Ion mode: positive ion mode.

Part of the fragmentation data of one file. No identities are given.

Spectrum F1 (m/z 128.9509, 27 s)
55.935:88;
88.969:21;
115.015:36;
128.951:100

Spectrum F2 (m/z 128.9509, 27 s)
55.935:93;
128.951:100

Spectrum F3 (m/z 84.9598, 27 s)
56.965:41;
71.952:71;
84.960:100

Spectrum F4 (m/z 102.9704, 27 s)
84.960:100;
102.971:18

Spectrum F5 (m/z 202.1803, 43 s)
202.180:100

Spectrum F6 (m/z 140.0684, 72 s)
70.942:18;
74.096:57;
140.068:100

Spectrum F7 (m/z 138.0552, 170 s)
120.045:100;
138.055:20

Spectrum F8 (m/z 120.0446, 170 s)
92.050:95;
120.045:100

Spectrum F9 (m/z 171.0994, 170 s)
171.099:100

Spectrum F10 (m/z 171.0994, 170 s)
72.044:17;
88.953:11;
89.071:25;
171.099:100

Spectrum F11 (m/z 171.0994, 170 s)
72.044:60;
89.071:100;
171.100:52

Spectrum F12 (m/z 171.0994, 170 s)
72.045:68;
89.071:100;
171.100:100

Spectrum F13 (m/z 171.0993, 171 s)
72.044:19;
89.071:27;
171.099:100

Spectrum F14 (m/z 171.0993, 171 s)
72.044:20;
89.071:31;
171.099:100

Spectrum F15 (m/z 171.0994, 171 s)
72.045:15;
89.071:24;
171.099:100

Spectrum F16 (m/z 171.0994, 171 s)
89.071:57;
171.099:100

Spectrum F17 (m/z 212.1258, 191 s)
194.115:100;
212.126:84

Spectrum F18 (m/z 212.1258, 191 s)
194.115:100;
212.126:72

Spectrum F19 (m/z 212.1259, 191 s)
194.115:100;
212.126:74

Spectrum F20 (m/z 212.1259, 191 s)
194.115:100;
212.126:80

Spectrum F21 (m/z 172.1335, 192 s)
172.133:100

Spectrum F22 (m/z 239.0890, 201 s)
239.089:100

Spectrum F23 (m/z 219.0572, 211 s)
219.057:100

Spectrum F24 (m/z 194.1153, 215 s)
102.034:100;
110.020:41;
111.020:9;
111.039:13;
113.964:17;
125.986:30;
145.035:15;
147.031:10;
154.990:18;
167.013:31

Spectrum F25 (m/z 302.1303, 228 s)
115.054:4;
133.065:5;
193.101:12;
257.073:100;
302.130:32

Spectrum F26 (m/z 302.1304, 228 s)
133.065:5;
193.101:12;
257.073:100;
302.131:29

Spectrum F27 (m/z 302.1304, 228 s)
115.054:4;
133.065:5;
193.101:12;
257.073:100;
302.131:27

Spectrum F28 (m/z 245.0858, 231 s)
159.067:6;
163.028:5;
181.062:100;
245.086:5

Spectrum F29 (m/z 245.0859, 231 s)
159.067:6;
163.028:5;
181.062:100;
245.086:5

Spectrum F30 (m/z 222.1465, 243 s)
222.147:100

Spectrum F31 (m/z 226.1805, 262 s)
180.175:45;
226.181:100

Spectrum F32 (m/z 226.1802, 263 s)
226.180:100

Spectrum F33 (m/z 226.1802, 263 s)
163.148:21;
180.175:44;
226.180:100

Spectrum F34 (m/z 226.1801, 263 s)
163.148:22;
180.175:44;
226.180:100

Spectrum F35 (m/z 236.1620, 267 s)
97.991:8;
102.034:100;
110.020:27;
111.039:13;
113.964:7;
125.986:21;
145.035:9;
154.990:13;
167.013:28;
184.003:7

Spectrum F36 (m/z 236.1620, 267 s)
230.957:38;
236.162:100

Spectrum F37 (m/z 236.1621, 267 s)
230.957:33;
236.162:100

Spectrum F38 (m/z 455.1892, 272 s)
455.189:100

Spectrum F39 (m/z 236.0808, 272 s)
236.081:100

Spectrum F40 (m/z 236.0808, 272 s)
155.070:28;
163.028:11;
214.086:23;
230.957:9;
236.081:100

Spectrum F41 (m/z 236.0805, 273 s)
155.070:30;
163.028:11;
214.086:22;
236.081:100

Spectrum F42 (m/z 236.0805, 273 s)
145.017:2;
155.070:28;
159.067:3;
163.028:11;
172.057:4;
181.062:5;
214.086:21;
229.075:3;
236.081:100

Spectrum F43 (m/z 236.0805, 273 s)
155.070:28;
214.086:21;
236.081:100

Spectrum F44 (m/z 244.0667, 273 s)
85.065:14;
111.044:12;
145.022:16;
155.070:42;
167.035:13;
167.053:12;
179.000:18;
180.043:49;
189.048:29;
244.067:100

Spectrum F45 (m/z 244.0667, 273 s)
85.065:14;
111.044:14;
145.022:16;
155.070:44;
167.035:16;
179.000:16;
180.043:47;
189.048:28;
244.067:100

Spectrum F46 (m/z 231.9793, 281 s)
185.974:6;
213.969:100;
231.979:7

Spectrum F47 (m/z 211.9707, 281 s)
211.971:100

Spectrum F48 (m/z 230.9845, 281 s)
212.974:100;
230.984:6

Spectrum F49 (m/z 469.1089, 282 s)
267.055:100;
469.108:20

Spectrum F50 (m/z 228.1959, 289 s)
228.196:100

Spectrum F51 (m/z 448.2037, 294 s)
147.081:100;
403.146:97;
448.204:54

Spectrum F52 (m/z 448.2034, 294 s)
147.081:100;
403.146:94;
448.204:54

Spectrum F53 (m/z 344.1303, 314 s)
155.070:14;
163.028:2;
181.062:2;
251.080:8;
273.065:4;
322.117:4;
344.131:100

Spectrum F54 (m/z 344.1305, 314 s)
155.070:15;
163.028:2;
181.062:2;
251.080:9;
273.065:4;
322.117:4;
344.131:100

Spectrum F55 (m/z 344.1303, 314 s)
155.070:14;
163.028:2;
251.080:8;
273.065:4;
322.117:4;
344.130:100

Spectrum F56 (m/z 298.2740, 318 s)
280.264:10;
298.274:100

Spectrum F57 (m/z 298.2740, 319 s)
280.264:9;
298.274:100

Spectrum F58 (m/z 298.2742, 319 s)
298.274:100

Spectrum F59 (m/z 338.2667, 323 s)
338.267:100

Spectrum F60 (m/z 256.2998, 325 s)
256.300:100

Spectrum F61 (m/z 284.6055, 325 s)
119.086:7;
147.081:100;
253.086:10;
259.019:10;
262.091:45;
264.092:15;
273.098:36;
277.030:33

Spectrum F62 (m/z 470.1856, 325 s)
268.131:3;
381.138:29;
425.127:17;
470.186:100

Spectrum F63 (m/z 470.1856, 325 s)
268.131:4;
381.138:21;
425.128:13;
470.186:100

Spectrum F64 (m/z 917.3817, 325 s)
381.138:29;
425.127:5;
470.185:100

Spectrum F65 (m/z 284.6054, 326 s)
119.086:8;
147.080:100;
253.086:11;
259.019:10;
262.091:44;
264.092:15;
273.097:35;
277.030:34

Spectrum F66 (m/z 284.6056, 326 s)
119.086:8;
147.081:100;
253.086:11;
259.020:10;
262.091:43;
264.092:16;
273.098:33;
277.030:35

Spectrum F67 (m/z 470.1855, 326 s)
268.131:4;
381.138:20;
425.127:12;
470.185:100

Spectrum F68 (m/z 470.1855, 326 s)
268.131:3;
381.138:31;
425.128:17;
470.186:100

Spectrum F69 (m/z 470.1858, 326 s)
268.131:4;
381.138:20;
425.128:13;
470.186:100

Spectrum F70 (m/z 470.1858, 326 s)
268.131:3;
381.138:30;
425.128:17;
470.186:100

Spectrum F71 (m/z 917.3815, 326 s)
381.138:28;
425.127:5;
470.185:100

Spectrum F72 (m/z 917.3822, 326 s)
381.138:29;
425.128:5;
470.186:100

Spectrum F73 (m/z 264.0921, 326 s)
256.300:100;
257.303:18;
264.092:7

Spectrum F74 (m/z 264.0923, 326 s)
147.081:53;
252.584:21;
261.590:100

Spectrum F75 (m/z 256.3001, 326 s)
60.081:2;
256.300:100

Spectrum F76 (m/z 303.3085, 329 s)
302.305:100;
303.309:21

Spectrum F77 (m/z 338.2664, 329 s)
338.266:100

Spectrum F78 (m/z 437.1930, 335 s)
437.193:100

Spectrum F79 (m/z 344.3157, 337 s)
344.316:100

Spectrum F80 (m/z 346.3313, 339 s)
346.331:100

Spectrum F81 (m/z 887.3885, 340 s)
102.034:100;
105.034:8;
211.076:5;
225.091:8;
279.099:71;
280.103:13;
320.126:10;
887.388:28

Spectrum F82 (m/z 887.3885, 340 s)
283.019:4;
887.389:100

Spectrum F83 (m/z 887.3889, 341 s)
283.019:1;
887.390:100

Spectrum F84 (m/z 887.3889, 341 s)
283.019:6;
887.390:100

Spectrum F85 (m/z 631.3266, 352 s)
631.326:100

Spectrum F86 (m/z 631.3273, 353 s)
248.090:18;
405.087:4;
450.144:34;
495.202:20;
631.328:100

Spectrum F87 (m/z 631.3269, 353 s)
248.090:19;
405.086:4;
450.144:33;
495.202:19;
631.328:100

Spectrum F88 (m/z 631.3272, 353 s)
248.089:19;
405.086:4;
450.144:35;
495.202:19;
631.327:100

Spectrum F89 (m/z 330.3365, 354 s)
330.337:100

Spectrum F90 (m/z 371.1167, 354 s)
349.135:57;
371.117:100

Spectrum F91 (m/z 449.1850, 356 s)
267.055:10;
313.060:100;
449.185:36

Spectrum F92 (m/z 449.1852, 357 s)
267.055:11;
313.060:100;
449.185:39

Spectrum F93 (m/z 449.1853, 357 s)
267.055:10;
313.060:100;
449.185:38

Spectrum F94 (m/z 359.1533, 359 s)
359.154:100;
359.236:28

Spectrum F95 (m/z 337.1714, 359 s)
201.046:2;
219.057:8;
337.172:100

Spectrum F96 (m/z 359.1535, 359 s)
359.154:100;
359.235:20

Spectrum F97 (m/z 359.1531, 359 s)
337.171:100;
338.174:25;
359.153:58

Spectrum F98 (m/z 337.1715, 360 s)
201.047:2;
219.057:8;
337.172:100

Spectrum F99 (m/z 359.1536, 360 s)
359.154:100;
359.234:18

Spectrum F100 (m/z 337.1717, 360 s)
201.046:2;
219.057:8;
337.172:100

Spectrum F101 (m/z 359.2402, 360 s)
359.154:100;
359.238:56

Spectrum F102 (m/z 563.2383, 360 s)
563.239:100

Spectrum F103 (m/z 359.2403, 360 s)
359.155:100;
359.239:75

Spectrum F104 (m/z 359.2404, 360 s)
359.154:100;
359.238:54

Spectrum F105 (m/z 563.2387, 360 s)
563.239:100

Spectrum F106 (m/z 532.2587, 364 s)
351.076:51;
396.134:39;
532.259:100

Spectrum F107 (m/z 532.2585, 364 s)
351.076:50;
396.133:39;
532.259:100

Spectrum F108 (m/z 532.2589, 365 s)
149.021:2;
351.076:47;
396.134:37;
532.259:100

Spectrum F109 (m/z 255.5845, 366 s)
119.086:5;
147.081:100;
148.084:4

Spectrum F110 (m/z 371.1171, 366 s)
147.081:2;
371.117:100

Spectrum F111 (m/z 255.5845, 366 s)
119.086:5;
147.081:100;
148.084:5

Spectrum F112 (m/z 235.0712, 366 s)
147.081:100;
217.041:42

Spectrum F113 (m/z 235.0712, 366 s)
147.081:100;
217.041:46

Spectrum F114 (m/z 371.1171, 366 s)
147.080:2;
371.117:100

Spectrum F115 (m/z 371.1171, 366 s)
147.080:2;
371.117:100

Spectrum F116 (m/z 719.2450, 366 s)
371.117:100

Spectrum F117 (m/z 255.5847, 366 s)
119.086:5;
147.081:100;
148.084:5

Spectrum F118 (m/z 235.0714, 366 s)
119.086:9;
147.081:100;
217.042:30
